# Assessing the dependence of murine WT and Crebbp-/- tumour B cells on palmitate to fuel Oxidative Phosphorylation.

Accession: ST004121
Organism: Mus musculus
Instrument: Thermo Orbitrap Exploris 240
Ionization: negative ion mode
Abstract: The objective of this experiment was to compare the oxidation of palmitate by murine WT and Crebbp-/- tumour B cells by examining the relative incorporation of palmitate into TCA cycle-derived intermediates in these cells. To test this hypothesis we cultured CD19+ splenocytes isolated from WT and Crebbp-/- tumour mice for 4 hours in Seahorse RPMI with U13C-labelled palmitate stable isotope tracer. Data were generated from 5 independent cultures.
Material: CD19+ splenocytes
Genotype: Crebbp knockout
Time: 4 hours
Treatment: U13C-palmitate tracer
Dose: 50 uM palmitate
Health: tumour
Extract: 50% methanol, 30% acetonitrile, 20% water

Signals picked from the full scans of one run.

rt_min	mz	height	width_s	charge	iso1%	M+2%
1.24	149.010	1.6e5	10	-	-	-
1.24	798.553	9.0e4	4	1	68	-
1.24	82.946	8.6e4	16	-	-	-
1.24	84.724	7.8e4	5	-	-	-
1.24	415.753	6.5e4	5	-	-	-
1.24	855.502	6.2e4	5	-	-	-
1.24	849.573	5.7e4	5	-	-	-
1.25	435.958	7.1e5	7	-	-	-
1.25	309.174	2.9e5	10	-	-	-
1.25	314.078	2.3e5	13	-	-	-
1.25	754.563	2.1e5	17	-	-	-
1.25	653.302	1.6e5	15	-	-	-
1.25	882.522	1.3e5	8	-	-	-
1.25	521.083	8.2e4	6	-	-	-
1.25	235.121	8.0e4	7	-	-	-
1.27	722.513	6.0e5	20	-	-	-
1.27	740.525	5.1e5	19	1	53	-
1.27	77.477	2.6e5	5	-	-	-
1.27	353.200	2.2e5	7	-	-	-
1.27	269.280	2.0e5	10	-	-	-
1.27	778.579	1.9e5	10	-	-	-
1.27	743.543	1.6e5	23	-	-	-
1.27	509.288	1.3e5	14	-	-	-
1.27	736.492	9.7e4	12	-	-	-
1.27	77.589	9.1e4	11	-	-	-
1.27	378.291	8.9e4	6	-	-	-
1.28	255.222	7.1e5	17	-	-	-
1.28	775.549	5.1e5	21	-	-	-
1.28	714.508	4.6e5	20	1	54	-
1.28	250.145	4.6e5	9	-	-	-
1.28	293.180	4.5e5	11	-	-	-
1.28	751.548	4.3e5	20	-	-	-
1.28	681.297	4.2e5	15	1	41	-
1.28	395.244	2.2e5	10	-	-	-
1.28	303.233	1.6e5	12	-	-	-
1.28	224.028	1.6e5	16	-	-	-
1.28	888.647	1.5e5	13	-	-	-
1.28	74.025	1.3e5	33	-	-	-
1.28	279.164	1.2e5	14	-	-	-
1.28	93.618	1.2e5	20	-	-	-
1.28	782.594	1.1e5	8	-	-	-
1.28	784.600	1.1e5	16	-	-	-
1.28	814.539	1.0e5	6	-	-	-
1.28	307.264	7.2e4	5	-	-	-
1.30	854.592	5.8e5	20	1	61	-
1.30	892.571	3.1e5	17	1	46	-
1.30	724.530	3.0e5	21	-	-	-
1.30	894.587	2.9e5	16	-	-	-
1.30	878.592	2.9e5	19	1	65	-
1.30	824.647	2.1e5	20	-	-	-
1.30	269.212	1.8e5	22	-	-	-
1.30	280.953	1.8e5	10	-	-	-
1.30	447.064	1.6e5	14	-	-	-
1.30	312.099	1.5e5	15	-	-	-
1.30	887.644	1.3e5	13	-	-	-
1.30	327.233	1.2e5	8	-	-	-
1.30	337.206	1.0e5	9	-	-	-
1.30	671.466	1.0e5	19	-	-	-
1.30	684.263	9.5e4	9	-	-	-
1.30	430.377	9.0e4	7	-	-	-
1.31	311.099	5.8e5	12	-	-	-
1.31	852.575	3.0e5	19	1	60	-
1.31	779.564	1.5e5	22	-	-	-
1.31	249.153	1.3e5	4	-	-	-
1.31	286.273	1.3e5	6	-	-	-
1.31	321.211	1.1e5	8	-	-	-
1.31	240.063	1.1e5	13	-	-	-
1.31	298.047	1.0e5	8	-	-	-
1.31	93.842	8.9e4	13	-	-	-
1.33	822.577	5.7e5	19	1	28	-
1.33	816.539	4.6e5	19	1	55	-
1.33	828.576	4.6e5	17	1	52	-
1.33	373.045	3.2e5	14	1	38	-
1.33	723.516	3.1e5	19	-	-	-
1.33	279.233	2.6e5	8	-	-	-
1.33	373.277	2.6e5	16	-	-	-
1.33	168.989	2.4e5	8	-	-	-
1.33	613.541	2.2e5	6	-	-	-
1.33	313.165	2.1e5	12	-	-	-
1.33	248.080	1.9e5	11	-	-	-
1.33	429.374	1.9e5	17	-	-	-
1.33	309.280	1.4e5	10	-	-	-
1.33	239.129	1.4e5	5	-	-	-
1.33	806.555	1.4e5	17	-	-	-
1.33	896.601	1.2e5	21	-	-	-
1.33	325.156	1.2e5	22	-	-	-
1.33	740.609	1.2e5	11	-	-	-
1.33	712.293	8.5e4	8	-	-	-
1.34	858.609	7.4e5	19	1	38	25
1.34	199.170	7.4e5	9	1	13	-
1.34	749.532	5.3e5	23	-	-	-
1.34	808.594	4.8e5	16	-	-	-
1.34	297.244	4.7e5	16	1	29	-
1.34	297.047	4.5e5	20	-	-	-
1.34	403.306	4.2e5	14	-	-	-
1.34	741.606	3.7e5	13	1	58	-
1.34	401.291	3.6e5	14	-	-	-
1.34	115.030	3.4e5	9	-	-	-
1.34	840.540	3.4e5	16	1	44	-
1.34	299.259	2.8e5	14	-	-	-
1.34	293.175	2.4e5	7	-	-	-
1.34	884.624	2.2e5	10	-	-	-
1.34	115.040	2.2e5	29	-	-	-
1.34	886.639	2.0e5	17	-	-	-
1.34	447.134	2.0e5	8	-	-	-
1.34	830.591	1.9e5	20	1	47	-
1.34	780.577	1.8e5	15	-	-	-
1.34	277.145	1.7e5	7	-	-	-
1.34	90.951	1.5e5	20	-	-	-
1.34	362.237	1.5e5	11	-	-	-
1.34	382.206	1.3e5	25	-	-	-
1.34	766.599	1.3e5	18	-	-	-
1.34	717.527	1.1e5	10	-	-	-
1.34	127.076	1.1e5	8	-	-	-
1.34	890.556	1.0e5	8	-	-	-
1.34	313.239	8.6e4	11	-	-	-
1.36	668.536	6.4e5	13	-	-	-
1.36	836.625	5.8e5	20	-	-	-
1.36	834.609	4.5e5	20	1	34	-
1.36	752.561	4.3e5	22	1	46	-
1.36	385.178	3.8e5	9	-	-	-
1.36	255.247	3.8e5	12	-	-	-
1.36	240.059	3.5e5	15	-	-	-
1.36	715.609	3.4e5	11	-	-	-
1.36	394.281	3.1e5	15	-	-	-
1.36	255.215	2.8e5	7	-	-	-
1.36	371.280	2.6e5	11	-	-	-
1.36	241.057	2.3e5	16	-	-	-
1.36	373.260	2.3e5	13	-	-	-
1.36	255.288	2.3e5	16	-	-	-
1.36	339.327	2.0e5	11	-	-	-
1.36	768.547	1.9e5	18	-	-	-
1.36	269.140	1.9e5	10	-	-	-
1.36	433.155	1.8e5	15	-	-	-
1.36	639.153	1.8e5	14	-	-	-
1.36	297.280	1.7e5	15	-	-	-
1.36	376.315	1.7e5	17	-	-	-
1.36	655.148	1.7e5	15	-	-	-
1.36	431.338	1.6e5	15	-	-	-
1.36	315.254	1.5e5	9	-	-	-
1.36	225.025	1.4e5	17	-	-	-
1.36	401.088	1.4e5	11	-	-	-
1.36	854.685	1.3e5	11	-	-	-
1.36	71.067	1.2e5	9	-	-	-
1.36	91.063	8.7e4	10	-	-	-
1.36	96.509	7.1e4	9	-	-	-
1.38	70.816	6.7e5	16	-	-	-
1.38	687.578	6.6e5	13	1	57	-
1.38	659.547	4.7e5	12	-	-	-
1.38	171.139	4.2e5	10	-	-	-
1.38	807.595	4.1e5	20	-	-	-
1.38	712.578	3.6e5	10	-	-	-
1.38	804.576	3.5e5	19	1	48	-
1.38	389.291	3.4e5	17	-	-	-
1.38	401.327	2.1e5	16	-	-	-
1.38	684.547	2.0e5	11	-	-	-
1.38	725.532	1.9e5	19	-	-	-
1.38	418.317	1.7e5	11	-	-	-
1.38	857.607	1.7e5	19	-	-	-
1.38	400.307	1.7e5	17	-	-	-
1.38	91.175	1.6e5	20	-	-	-
1.38	599.320	1.5e5	11	-	-	-
1.38	342.135	1.4e5	20	-	-	-
1.38	242.221	1.4e5	15	-	-	-
1.38	671.143	1.4e5	12	-	-	-
1.38	253.145	1.3e5	12	-	-	-
1.38	700.529	1.2e5	20	-	-	-
1.38	218.986	1.2e5	17	-	-	-
1.38	585.510	1.1e5	9	-	-	-
1.38	449.150	1.1e5	6	-	-	-
1.38	429.322	9.8e4	6	-	-	-
1.38	687.550	9.1e4	7	-	-	-
1.39	365.246	5.5e5	16	-	-	-
1.39	417.322	3.4e5	14	-	-	-
1.39	373.296	2.8e5	13	-	-	-
1.39	716.524	2.0e5	18	-	-	-
1.39	524.299	1.9e5	13	-	-	-
1.39	401.308	1.8e5	18	-	-	-
1.39	457.187	1.5e5	13	-	-	-
1.39	384.312	1.5e5	11	-	-	-
1.39	726.545	1.3e5	22	-	-	-
1.39	237.080	1.3e5	14	-	-	-
1.39	313.096	1.1e5	9	-	-	-
1.39	796.626	1.1e5	9	-	-	-
1.39	181.054	9.5e4	8	-	-	-
1.39	129.056	8.1e4	6	-	-	-
1.41	742.540	3.8e5	21	-	-	-
1.41	375.275	3.4e5	11	-	-	-
1.41	355.168	2.3e5	14	-	-	-
1.41	226.929	2.0e5	16	-	-	-
1.41	856.604	1.7e5	19	-	-	-
1.41	70.816	1.6e5	17	-	-	-
1.41	552.273	1.6e5	12	-	-	-
1.41	224.057	1.1e5	10	-	-	-
1.41	362.267	1.0e5	6	-	-	-
1.42	685.543	7.6e5	13	1	47	-
1.42	694.568	7.5e5	13	-	-	-
1.42	778.559	5.1e5	19	-	-	-
1.42	395.275	4.5e5	15	-	-	-
1.42	722.599	4.0e5	14	-	-	-
